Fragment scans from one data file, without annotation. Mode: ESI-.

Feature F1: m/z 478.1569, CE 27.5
strong (>30%): 61.9884

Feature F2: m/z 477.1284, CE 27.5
strong (>30%): 96.9601
weak (<5%): 78.9590

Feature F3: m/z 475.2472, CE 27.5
strong (>30%): 59.0139 415.3225
medium (5-30%): 51.0388 61.9883 145.0302 221.1371 231.2817 296.6738 336.8920 419.8646

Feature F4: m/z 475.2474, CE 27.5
strong (>30%): 59.0138
medium (5-30%): 92.1077 92.9100 226.0838 231.8127 286.9328 303.2304 380.1508 386.4432 404.0193 457.3313

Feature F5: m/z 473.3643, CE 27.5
strong (>30%): 473.3646
weak (<5%): 92.1089 313.7355 427.3578

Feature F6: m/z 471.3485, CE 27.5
strong (>30%): 471.3487
weak (<5%): 57.0054 83.0098 84.0958 92.9926 104.9092 116.9286 383.3260

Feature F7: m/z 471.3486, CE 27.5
strong (>30%): 471.3487

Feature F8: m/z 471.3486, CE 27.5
strong (>30%): 471.3515
medium (5-30%): 162.8394 349.1715 351.1860 411.2075
weak (<5%): 59.0139 61.9885 92.1074 160.8428 223.1706 309.2090 365.0034 367.0012 395.1778 423.3264 425.3456 427.3244 434.0800 435.0806 436.0714 453.3044 455.2027

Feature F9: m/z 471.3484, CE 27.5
strong (>30%): 471.3487
weak (<5%): 92.1084 393.3152

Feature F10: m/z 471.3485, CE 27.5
strong (>30%): 471.3489
weak (<5%): 407.3298

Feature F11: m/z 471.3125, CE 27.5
strong (>30%): 409.3111 471.3095
medium (5-30%): 201.1288 407.3362 441.3402
weak (<5%): 60.9930 391.2994 423.2909

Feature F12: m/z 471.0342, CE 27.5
strong (>30%): 59.0139 159.0152 187.0102 329.0222
medium (5-30%): 117.0047 170.9791 201.0262 343.0384
weak (<5%): 328.9698

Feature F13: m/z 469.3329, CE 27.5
strong (>30%): 469.3333
weak (<5%): 405.3174 423.3279

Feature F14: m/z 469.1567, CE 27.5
strong (>30%): 88.9880
medium (5-30%): 60.9931 89.0245 96.9600 138.0197
weak (<5%): 59.0139

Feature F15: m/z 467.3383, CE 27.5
strong (>30%): 171.1028 313.2395
medium (5-30%): 467.3383

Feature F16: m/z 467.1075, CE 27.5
strong (>30%): 96.9602
medium (5-30%): 78.9591

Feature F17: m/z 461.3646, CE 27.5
strong (>30%): 461.3646
weak (<5%): 59.0139 61.9884 71.0504 104.0214 197.1910 371.8962

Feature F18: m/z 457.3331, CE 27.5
strong (>30%): 457.3333
weak (<5%): 59.0140 61.9885 320.3687 391.3005 393.3157 413.3456 439.3266

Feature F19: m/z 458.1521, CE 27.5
strong (>30%): 61.9884

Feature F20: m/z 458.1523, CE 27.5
strong (>30%): 61.9884

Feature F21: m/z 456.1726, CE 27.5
strong (>30%): 61.9884

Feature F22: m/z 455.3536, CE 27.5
strong (>30%): 455.3540

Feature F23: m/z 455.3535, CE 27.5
strong (>30%): 455.3541

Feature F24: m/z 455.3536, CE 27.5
strong (>30%): 455.3541

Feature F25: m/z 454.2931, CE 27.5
strong (>30%): 61.9884

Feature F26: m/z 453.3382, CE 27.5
strong (>30%): 453.3384

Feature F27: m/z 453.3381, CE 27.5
strong (>30%): 453.3384

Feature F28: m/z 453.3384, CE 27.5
strong (>30%): 453.3386
weak (<5%): 62.9818 175.0274 284.0013

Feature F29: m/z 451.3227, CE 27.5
strong (>30%): 451.3227
weak (<5%): 72.8948 81.0868 133.8945 155.8618 386.4325 387.3646

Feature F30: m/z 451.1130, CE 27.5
strong (>30%): 96.9602
weak (<5%): 78.9592

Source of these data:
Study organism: Crataegus pinnatifida
MS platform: Q Exactive
Project: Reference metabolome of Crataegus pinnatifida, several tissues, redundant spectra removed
